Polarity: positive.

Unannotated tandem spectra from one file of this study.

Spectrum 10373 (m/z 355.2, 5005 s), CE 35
strong (>30%): 284.9 311.1 331.8 336.9 344.7
medium (5-30%): 251.1 267.0 280.9 282.7 283.9 292.6 309.0 312.1 313.0 313.8 314.7 317.1 326.9 328.2 328.8 329.7 330.8 344.0 345.8 346.7 349.6 351.6 352.5

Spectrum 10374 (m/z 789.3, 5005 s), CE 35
strong (>30%): 720.8 725.1
medium (5-30%): 596.5 661.7 696.8 701.3 709.7 718.5 719.3 721.9 722.9 726.0 727.3 728.5 745.0 768.7 769.4 770.6 771.6 772.7 773.4 774.6 775.6 777.3 779.5
weak (<5%): 634.1 641.7 715.6

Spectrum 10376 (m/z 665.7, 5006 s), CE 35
strong (>30%): 446.4 456.3 558.8 599.6 646.3 647.4 650.2 652.7 655.7 656.6
medium (5-30%): 517.5 522.9 524.8 541.3 553.6 571.4 583.9 589.3 591.3 592.5 597.9 600.4 604.8 607.4 621.6 648.4 653.8 665.8

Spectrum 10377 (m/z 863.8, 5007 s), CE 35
strong (>30%): 687.5 799.9 800.7 802.1 843.7 845.5 846.7 848.0 849.1 851.7 852.9
medium (5-30%): 503.3 657.2 680.5 716.2 721.6 747.4 771.4 782.8 789.9 791.1 792.0 793.5 797.4 798.8 805.4 819.1 849.9

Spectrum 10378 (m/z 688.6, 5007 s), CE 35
strong (>30%): 345.3 384.9 460.5 622.2 623.3 630.8 670.5 674.0 675.2 676.0 677.0 679.4
medium (5-30%): 417.2 443.3 489.2 497.9 537.6 575.3 596.2 598.0 605.3 624.7 628.1 629.8 633.3 671.5 673.1 680.0

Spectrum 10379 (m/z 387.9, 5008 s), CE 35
strong (>30%): 281.1 332.1 343.5 345.0 369.2 370.4 374.4 375.9 378.3 379.3 385.0 387.7
medium (5-30%): 260.1 271.2 287.2 299.0 314.9 316.4 325.4 328.1 330.4 333.3 346.0 347.9 360.9 361.8 373.4 383.6

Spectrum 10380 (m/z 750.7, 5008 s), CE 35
strong (>30%): 467.3 475.5 485.3 565.5 661.5 665.4 732.2 733.1 734.1 737.4 738.4 739.2
medium (5-30%): 353.1 354.2 440.4 450.3 468.2 508.4 575.4 588.5 621.9 677.7 685.8 689.4 706.8 735.1 736.0 741.2

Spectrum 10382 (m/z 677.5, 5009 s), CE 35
strong (>30%): 489.3 567.0 590.4 592.0 596.9 603.6 605.8 609.9 613.2 614.2 633.5 657.8 659.3 662.4 664.6 665.3 668.3
medium (5-30%): 370.9 437.6 534.0 555.4 565.4 566.1 594.5 597.5 634.3 635.4 660.1

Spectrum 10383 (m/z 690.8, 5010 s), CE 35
strong (>30%): 582.9 614.2 672.4 673.2 680.9
medium (5-30%): 345.2 490.1 546.0 566.8 568.8 571.0 573.3 574.7 576.2 578.2 600.8 601.6 608.2 615.1 620.8 624.9 633.8 646.5 667.0 674.8 676.2 677.9 681.6

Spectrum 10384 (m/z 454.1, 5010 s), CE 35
strong (>30%): 262.0 288.2 306.0
medium (5-30%): 212.0 242.0 250.0 276.1 277.7 279.7 304.1 318.0 346.2 360.0 363.8 375.6 378.0 381.0 386.9 390.1 408.1 410.0 411.1 435.9 438.9 443.6 444.5 445.4 446.3

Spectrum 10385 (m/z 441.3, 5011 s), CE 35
strong (>30%): 305.2 423.3 424.1
medium (5-30%): 287.1 306.2 350.1 351.1 357.7 367.4 368.1 369.0 379.8 381.0 382.2 383.1 384.0 385.9 396.9 399.2 400.0 403.9 412.1 413.2 429.6 431.8 432.7 439.0 441.0

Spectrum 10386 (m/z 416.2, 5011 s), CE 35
strong (>30%): 328.0 341.8 345.9 372.0 373.0 397.4 398.1 399.1 415.9
medium (5-30%): 287.9 306.7 341.1 343.4 344.4 345.2 355.5 359.8 371.0 389.7 390.7 392.1 392.9 400.3 401.5 403.7 405.5 406.6 410.8

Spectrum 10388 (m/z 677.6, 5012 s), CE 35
strong (>30%): 376.3 565.6 567.2 597.0 605.9 610.1 614.0 658.2 659.3 660.2 662.0 662.8 664.6 665.6 668.1
medium (5-30%): 412.6 460.9 489.5 524.5 530.0 531.7 537.3 541.4 585.5 590.5 594.3 616.9 657.4

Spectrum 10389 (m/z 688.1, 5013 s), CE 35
strong (>30%): 460.4 609.1 644.8 669.8 670.7 671.7 672.6 675.1 677.6
medium (5-30%): 310.2 345.2 401.1 415.4 432.2 514.2 559.9 584.8 594.2 596.3 601.3 604.5 615.6 624.9 626.6 627.6 643.5 667.9 679.6

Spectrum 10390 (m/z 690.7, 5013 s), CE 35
strong (>30%): 603.9 646.1 647.0 672.3 673.5 674.5 675.3 677.8 678.7 680.9 681.5
medium (5-30%): 428.3 485.1 493.0 528.3 531.0 538.1 543.2 577.3 578.8 581.2 603.2 614.1 617.5 626.4 627.2 676.8 684.7

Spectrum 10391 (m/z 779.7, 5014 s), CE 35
strong (>30%): 705.8 708.9 710.9 711.6 716.9 734.9 759.2 761.3 762.3 763.0 764.4 765.2 766.2 767.2 767.9 768.5 769.7
medium (5-30%): 661.3 662.6 664.6 667.5 688.6 712.3 713.5 719.0 736.4 760.3 770.9

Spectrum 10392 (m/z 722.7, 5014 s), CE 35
strong (>30%): 704.3 713.3
medium (5-30%): 353.3 392.2 451.1 504.5 551.5 583.6 593.6 608.4 613.7 617.7 631.4 646.0 648.2 650.1 657.9 665.2 678.2 679.2 680.0 681.2 703.3 705.6 706.5 709.1 710.3 712.2

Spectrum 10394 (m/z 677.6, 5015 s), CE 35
strong (>30%): 501.7 566.2 585.9 658.0 658.9 659.6 662.8 664.8 666.0 667.8
medium (5-30%): 437.6 466.4 493.5 523.3 541.8 557.3 567.1 584.5 589.3 609.0 610.2 613.8 616.4 657.0 660.6 661.7 663.6 668.6

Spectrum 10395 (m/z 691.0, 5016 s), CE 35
strong (>30%): 672.4 673.3 675.9 679.9 681.2
medium (5-30%): 381.0 460.2 472.1 515.8 572.1 576.0 586.1 597.4 601.3 611.5 613.3 614.3 616.7 621.5 631.3 646.8 647.5 674.4 678.8 682.1 682.8 688.5 689.4

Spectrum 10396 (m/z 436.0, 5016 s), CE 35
strong (>30%): 345.8 417.5 418.3 426.7 427.4 435.7
medium (5-30%): 323.1 332.0 346.9 354.8 359.5 362.1 363.1 364.0 372.0 376.1 376.9 378.9 379.9 390.8 392.0 393.1 407.7 408.8 412.7 415.4 419.2 420.7

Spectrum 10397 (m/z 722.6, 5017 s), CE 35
strong (>30%): 504.4 657.9 679.5 704.0 707.0 709.6 711.0 713.0
medium (5-30%): 453.1 467.2 468.3 511.3 575.6 577.1 582.2 592.6 613.2 615.1 617.6 629.4 636.1 649.6 658.5 677.6 702.8 705.3 707.7 714.2

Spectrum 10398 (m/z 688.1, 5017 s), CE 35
strong (>30%): 345.4 460.3 669.4 672.1
medium (5-30%): 302.4 429.3 432.3 443.5 500.5 539.8 572.4 575.1 597.1 600.5 602.8 606.5 614.0 615.4 620.6 626.5 644.2 645.0 670.1 670.9 672.8 673.5 678.4 680.4

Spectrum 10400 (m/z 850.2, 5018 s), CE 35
strong (>30%): 288.2 601.8 627.6 653.9 714.6 715.2 720.0 738.5 767.6 775.0 787.6 831.9 832.8 834.5 835.3 838.8 839.8 842.3
medium (5-30%): 379.9 447.2 615.7 618.4 662.6 703.7 762.6 770.0 782.0 807.1

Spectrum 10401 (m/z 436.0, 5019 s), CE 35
strong (>30%): 332.0 345.9 347.0 362.1 363.5 379.9 391.2 392.1 393.1 408.4 417.4 418.4 427.1
medium (5-30%): 191.1 328.0 349.9 358.3 376.4 377.1 394.1 394.9 411.3 419.3 421.1 422.0 424.1 427.9 435.7

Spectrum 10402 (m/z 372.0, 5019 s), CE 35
strong (>30%): 300.0 327.1 328.1 329.1 344.8 345.9 353.3 354.2 362.0 362.9 369.8 371.8
medium (5-30%): 119.0 255.9 259.0 283.5 287.9 299.4 302.3 314.3 316.2 343.7 347.9 349.9 364.3 365.8 366.5 368.9

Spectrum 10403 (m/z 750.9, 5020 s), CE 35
strong (>30%): 475.5 485.4 565.3 665.6 732.4 733.2 738.3
medium (5-30%): 353.3 354.2 371.4 408.9 422.2 440.4 457.3 467.3 468.3 508.5 588.6 613.5 622.2 657.3 661.5 706.7 734.4 735.7 737.6 738.9 741.7

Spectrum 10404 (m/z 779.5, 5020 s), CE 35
strong (>30%): 642.5 697.0 703.5 706.2 711.7 734.7 759.2 760.2 761.5 762.8 763.9 766.6 767.6 768.5 769.2 770.2
medium (5-30%): 514.4 542.3 648.3 655.2 664.8 693.3 694.8 698.9 713.6 717.2 764.7 765.7

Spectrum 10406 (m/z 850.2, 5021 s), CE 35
strong (>30%): 728.5 737.7 758.6 767.4 832.1 835.8 836.5 837.4 838.8 839.6
medium (5-30%): 400.7 564.4 581.0 597.5 605.8 619.4 628.2 682.7 720.4 740.0 762.2 769.9 778.8 785.4 805.3 830.1 831.2 834.9

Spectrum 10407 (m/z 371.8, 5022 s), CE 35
strong (>30%): 301.0 314.1 327.1 328.3 330.0 346.0 348.1 353.2 354.2 361.3 368.6 371.9
medium (5-30%): 202.0 245.2 253.8 294.5 298.0 300.0 311.6 315.9 344.0 344.6 349.0 355.3 357.4 363.0 363.8 365.8

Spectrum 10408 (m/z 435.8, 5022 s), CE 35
strong (>30%): 345.9 361.7 417.9 427.0
medium (5-30%): 281.8 288.2 320.0 330.1 332.0 353.7 362.9 363.6 364.7 376.2 377.0 382.6 390.6 391.4 392.3 395.1 408.5 411.8 412.7 418.5 422.4 425.6 427.8 429.3

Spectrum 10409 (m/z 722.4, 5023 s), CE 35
strong (>30%): 647.8 677.6 679.4 702.0 703.9 704.6 707.1 709.9 711.3 713.1
medium (5-30%): 460.5 468.7 504.5 522.0 539.5 573.8 595.8 601.7 617.3 630.3 645.9 653.9 654.7 657.3 658.9 678.3 705.7 708.2

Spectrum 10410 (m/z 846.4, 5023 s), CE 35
strong (>30%): 687.3 827.6 828.5 829.7 831.1 833.9 835.2
medium (5-30%): 439.8 527.2 545.6 588.7 591.0 596.6 619.1 652.3 672.4 698.7 703.1 756.6 758.8 762.8 774.9 777.6 783.4 801.9 826.0 832.1 836.6

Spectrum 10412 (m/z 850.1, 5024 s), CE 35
strong (>30%): 542.0 596.9 601.8 606.1 714.7 720.0 728.2 737.9 758.8 762.7 766.3 806.0 829.9 830.6 832.6 834.9 838.2 839.0 840.8
medium (5-30%): 653.4 656.9 755.9 767.1 770.6 777.1 785.5 790.2 837.3

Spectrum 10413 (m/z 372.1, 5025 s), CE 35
strong (>30%): 311.8 328.8 344.9 353.4 354.3 362.7 369.2 371.8
medium (5-30%): 284.1 297.6 301.0 301.9 307.4 314.1 315.6 316.9 326.7 327.8 343.8 345.9 346.8 351.4 352.1 356.5 357.6 360.1 361.7 366.8

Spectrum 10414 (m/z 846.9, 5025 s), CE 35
strong (>30%): 606.4 718.0 756.2 759.8 774.7 777.4 782.2 802.5 828.3 829.5 831.3 834.7 835.7
medium (5-30%): 438.2 529.9 575.8 589.1 591.5 621.5 659.7 676.0 707.5 709.3 727.9 763.3 767.4 780.5 832.7

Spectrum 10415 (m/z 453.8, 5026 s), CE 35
strong (>30%): 306.0 408.2
medium (5-30%): 242.1 259.9 261.9 276.0 278.0 280.0 288.0 317.9 363.9 390.1 393.2 394.1 409.1 411.0 425.7 435.5 436.2 443.6 444.8 446.3
weak (<5%): 212.0 346.1 360.3 378.1 409.9 439.0

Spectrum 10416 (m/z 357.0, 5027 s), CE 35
strong (>30%): 284.9 286.0 286.8 313.0 314.9 339.0 354.0 356.9
medium (5-30%): 229.9 269.0 282.4 283.2 296.3 297.9 300.1 301.1 313.8 316.1 328.8 329.9 332.1 332.8 334.0 338.2 340.1 344.7 346.9 347.8

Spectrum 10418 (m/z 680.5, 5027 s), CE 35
strong (>30%): 465.3 542.1 570.9 588.4 596.7 597.6 601.8 605.8 606.5 609.6 613.9 618.5
medium (5-30%): 227.0 239.1 376.3 461.1 489.6 540.8 546.5 555.5 590.5 607.2 610.8 619.5 657.3 661.5 662.5 667.7

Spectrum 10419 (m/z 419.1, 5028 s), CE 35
strong (>30%): 374.7 376.1 382.4 401.1
medium (5-30%): 191.0 216.3 227.0 233.1 277.2 292.2 328.8 329.9 344.8 345.8 348.1 351.4 355.2 356.5 361.2 378.0 392.0 399.5 400.2 402.5 409.0 409.8 410.8 418.9

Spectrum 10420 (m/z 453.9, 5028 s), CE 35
strong (>30%): 306.0 408.2
medium (5-30%): 219.9 241.9 260.0 262.0 276.1 277.9 280.1 288.1 318.0 346.2 363.9 378.0 390.0 394.3 410.0 425.6 436.1
weak (<5%): 187.8 212.0 250.0 304.1 336.2 360.1 381.1 411.0 443.1

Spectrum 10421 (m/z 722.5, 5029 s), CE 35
strong (>30%): 504.5 617.4 680.2 703.6 704.9 705.9 707.0 709.2 710.2 713.3
medium (5-30%): 325.3 353.2 460.5 468.2 539.4 550.4 575.4 588.2 590.3 592.1 615.8 629.5 657.3 660.8 661.9 662.9 677.6 711.5

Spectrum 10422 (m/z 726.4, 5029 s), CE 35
strong (>30%): 707.0 708.8 709.8 711.0 711.9 713.0 713.9
medium (5-30%): 440.5 467.3 573.2 595.6 601.7 608.0 616.5 633.7 635.9 647.1 653.7 659.7 663.2 665.8 666.5 667.5 682.9 683.9 707.7 716.9 717.5

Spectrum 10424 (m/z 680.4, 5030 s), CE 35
strong (>30%): 465.5 542.2 546.7 555.2 566.5 570.8 597.5 601.7 606.1 609.4 613.7 618.7 636.2
medium (5-30%): 199.1 376.3 498.5 559.4 588.0 590.5 591.7 596.8 613.0 659.8 661.2 662.5 664.3 667.1 670.6

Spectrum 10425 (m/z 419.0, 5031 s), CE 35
strong (>30%): 328.6 344.2 346.6 358.3 374.2 375.2 400.4 401.3 410.3
medium (5-30%): 216.1 227.0 297.0 302.0 327.4 329.6 347.7 349.0 359.3 360.1 361.6 363.4 376.1 378.0 382.4 402.3 403.8 406.9 409.4

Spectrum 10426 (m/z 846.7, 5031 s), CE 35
strong (>30%): 371.4 379.7 597.2 662.6 664.2 706.5 717.5 737.7 754.5 758.1 760.5 782.6 787.0 803.4 804.0 828.4 829.6 830.9 834.6 837.5
medium (5-30%): 559.6 594.5 644.6 657.5 690.6 731.0 766.5 785.5

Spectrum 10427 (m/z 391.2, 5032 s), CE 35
strong (>30%): 319.1 333.0 334.1 335.1 346.9 348.0 364.5 365.6 372.2 373.4 381.5 385.6 388.4 391.1
medium (5-30%): 303.5 306.5 320.0 321.1 331.1 346.1 349.0 349.8 350.9 366.8 374.2 379.5 380.3 382.8

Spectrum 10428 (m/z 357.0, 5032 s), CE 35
strong (>30%): 285.8 287.1 338.3 339.2 344.9 356.9
medium (5-30%): 229.9 269.1 271.1 283.1 284.8 297.0 299.0 301.1 303.3 313.0 314.9 316.0 318.0 328.4 329.7 330.7 343.2 346.5 347.4 348.6 350.3 351.5

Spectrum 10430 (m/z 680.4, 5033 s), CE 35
strong (>30%): 465.3 542.2 570.7 597.0 597.6 601.7 605.9 606.7 613.8 618.7 662.7 667.2
medium (5-30%): 239.1 262.2 460.8 489.6 498.3 546.6 566.2 590.4 607.5 609.3 613.1 660.7 661.4 663.8 664.9 670.7

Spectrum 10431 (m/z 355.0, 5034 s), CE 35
strong (>30%): 285.0 310.9 326.7 331.9 337.2 344.8 354.8
medium (5-30%): 264.9 266.9 268.9 282.8 284.4 290.9 295.1 300.9 304.0 314.1 327.6 328.6 330.8 336.2 338.9 342.9 343.7 345.6 348.9 351.8 352.5

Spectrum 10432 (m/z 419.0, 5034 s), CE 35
strong (>30%): 344.2 374.4 382.4 400.4 401.3 418.9
medium (5-30%): 227.1 291.1 299.6 326.8 328.7 329.8 331.0 341.2 346.3 354.1 360.4 363.0 375.2 375.9 387.6 392.4 395.8 402.4 404.6 406.8 407.8 410.2

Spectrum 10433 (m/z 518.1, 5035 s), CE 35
strong (>30%): 457.4 499.2 500.2 508.6
medium (5-30%): 376.3 390.1 397.3 402.8 433.4 437.1 442.1 445.9 447.0 454.1 458.4 460.3 461.2 462.8 473.7 474.8 476.0 476.8 483.3 497.3 502.4 503.3 507.2 510.5
